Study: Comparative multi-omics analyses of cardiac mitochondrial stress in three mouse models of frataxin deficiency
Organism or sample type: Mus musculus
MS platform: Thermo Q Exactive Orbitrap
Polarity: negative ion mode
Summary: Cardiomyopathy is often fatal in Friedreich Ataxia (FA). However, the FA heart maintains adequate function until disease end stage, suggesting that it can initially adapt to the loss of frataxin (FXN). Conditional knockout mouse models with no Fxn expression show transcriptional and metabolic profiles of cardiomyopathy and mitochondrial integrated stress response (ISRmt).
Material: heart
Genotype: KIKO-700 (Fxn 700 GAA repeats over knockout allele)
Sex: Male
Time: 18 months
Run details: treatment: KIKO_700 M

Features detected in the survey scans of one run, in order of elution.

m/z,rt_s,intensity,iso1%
177.092,160,2.0e4,-
221.082,160,1.3e4,-
132.900,160,1.2e4,-
187.072,160,1.2e4,-
112.047,161,2.0e4,-
148.970,161,1.2e4,-
149.988,164,8.3e4,-
109.000,164,4.2e4,-
271.985,164,2.7e4,-
288.091,164,1.5e4,-
157.014,164,1.3e4,-
153.092,164,1.2e4,-
218.103,165,1.4e4,-
246.981,165,1.3e4,-
138.067,165,1.2e4,-
164.046,166,1.7e4,-
395.089,166,1.6e4,-
132.057,166,1.3e4,-
242.007,168,3.7e4,-
127.034,168,1.8e4,-
214.988,169,5.3e4,-
154.022,169,2.0e4,-
149.000,169,1.8e4,-
177.905,169,1.7e4,-
216.985,169,1.7e4,-
260.096,169,1.7e4,-
225.040,169,1.6e4,-
236.096,172,3.0e4,-
151.021,172,1.5e4,-
107.956,172,1.4e4,-
205.072,172,1.3e4,-
112.012,172,1.2e4,-
232.046,173,1.6e4,-
119.039,173,1.4e4,-
200.129,174,3.1e4,-
144.992,174,2.3e4,-
149.977,174,1.9e4,-
151.008,174,1.6e4,-
150.887,174,1.3e4,-
149.988,176,7.9e4,-
190.108,176,3.6e4,-
229.144,176,2.8e4,-
216.088,176,2.8e4,-
154.034,176,1.3e4,-
241.073,177,6.1e4,-
187.134,177,5.6e4,-
185.028,177,5.2e4,-
169.087,177,3.7e4,-
186.077,177,1.3e4,-
232.082,177,1.2e4,-
145.087,178,6.5e4,-
186.113,178,1.7e4,-
154.037,178,1.5e4,-
305.173,178,1.5e4,-
514.284,178,1.4e4,-
199.097,178,1.4e4,-
183.077,178,1.3e4,-
207.012,180,7.1e4,-
369.228,180,3.2e4,-
135.056,180,1.6e4,-
232.065,181,3.8e4,-
177.048,181,1.7e4,-
256.996,181,1.3e4,-
82.030,181,1.2e4,-
125.900,184,1.6e4,-
151.008,185,1.6e4,-
180.926,185,1.4e4,-
157.014,185,1.3e4,-
109.006,186,1.1e5,-
128.038,186,5.9e4,-
181.009,186,5.4e4,-
109.009,186,3.4e4,-
150.004,186,2.0e4,-
213.964,188,5.8e4,-
274.962,188,1.4e4,-
166.062,188,1.3e4,-
219.977,188,1.3e4,-
112.987,189,5.2e4,-
356.103,189,3.2e4,-
194.988,189,2.4e4,-
222.937,189,2.0e4,-
112.989,189,1.6e4,-
197.963,189,1.4e4,-
154.993,189,1.2e4,-
109.001,191,4.2e4,-
132.982,191,2.4e4,-
174.986,191,1.7e4,-
119.039,191,1.4e4,-
163.999,191,1.3e4,-
257.969,192,2.3e4,-
125.044,192,1.3e4,-
119.025,192,1.3e4,-
137.967,192,1.3e4,-
116.043,192,1.2e4,-
150.044,193,1.8e4,-
177.048,193,1.6e4,-
125.061,193,1.5e4,-
148.999,193,1.3e4,-
427.053,193,1.2e4,-
189.040,193,1.2e4,-
109.001,195,4.6e4,-
150.042,195,3.2e4,-
112.023,195,2.4e4,-
177.032,195,2.3e4,-
199.072,195,1.4e4,-
336.037,197,6.1e4,-
173.994,197,2.4e4,-
128.031,197,2.3e4,-
151.008,197,1.7e4,-
164.046,197,1.3e4,-
106.981,197,1.2e4,-
149.988,198,8.8e4,-
109.001,198,4.1e4,-
149.946,198,2.8e4,-
112.982,198,1.5e4,-
117.075,202,1.4e4,-
112.988,204,3.8e4,-
234.098,205,6.9e4,-
156.965,205,1.9e4,-
119.039,205,1.3e4,-
116.907,206,2.0e4,-
163.061,206,1.3e4,-
118.904,208,2.4e4,-
177.047,208,1.6e4,-
151.020,208,1.5e4,-
119.025,208,1.2e4,-
181.062,209,5.5e4,-
116.080,209,1.4e4,-
102.028,209,1.4e4,-
135.003,209,1.3e4,-
100.012,209,1.2e4,-
162.982,209,1.2e4,-
193.050,210,1.5e4,-
217.035,213,1.4e4,-
279.057,214,2.8e4,-
176.093,214,1.9e4,-
177.048,214,1.7e4,-
132.900,214,1.3e4,-
132.057,214,1.2e4,-
74.962,215,1.7e4,-
117.929,215,1.2e4,-
208.065,217,2.2e4,-
110.001,218,3.6e4,-
128.040,218,2.2e4,-
198.077,218,1.5e4,-
157.033,218,1.4e4,-
241.083,219,8.6e4,13
151.021,219,1.4e4,-
304.078,221,4.0e4,-
301.104,222,6.8e4,-
191.010,222,1.4e4,-
106.981,222,1.3e4,-
277.059,223,7.1e4,-
128.038,226,5.4e4,-
98.949,226,3.0e4,-
119.025,226,1.6e4,-
160.999,226,1.6e4,-
149.989,227,7.9e4,-
109.001,227,4.2e4,-
149.946,227,3.0e4,-
151.008,227,1.5e4,-
100.946,227,1.3e4,-
102.028,227,1.2e4,-
150.044,229,1.7e4,-
164.046,229,1.4e4,-
199.097,229,1.3e4,-
199.134,229,1.2e4,-
211.072,230,3.6e4,-
150.886,230,1.2e4,-
188.986,231,5.9e4,-
125.007,231,1.2e4,-
94.925,233,4.0e4,-
119.976,233,1.6e4,-
144.992,233,1.2e4,-
198.892,234,1.4e4,-
205.035,234,1.3e4,-
189.040,234,1.2e4,-
112.055,235,2.2e4,-
119.039,235,1.5e4,-
258.984,235,1.2e4,-
149.989,237,8.5e4,-
151.021,237,1.5e4,-
132.057,237,1.3e4,-
248.079,238,2.8e4,-
308.100,238,2.1e4,-
177.034,238,1.4e4,-
239.067,238,1.3e4,-
151.008,238,1.3e4,-
148.999,238,1.2e4,-
236.093,239,2.4e4,-
150.948,239,1.6e4,-
128.031,241,1.9e4,-
119.025,241,1.4e4,-
119.031,243,1.2e4,-
138.031,245,4.3e4,-
132.038,245,1.6e4,-
146.036,245,1.2e4,-
149.988,246,8.1e4,-
109.001,246,4.4e4,-
202.108,246,4.4e4,-
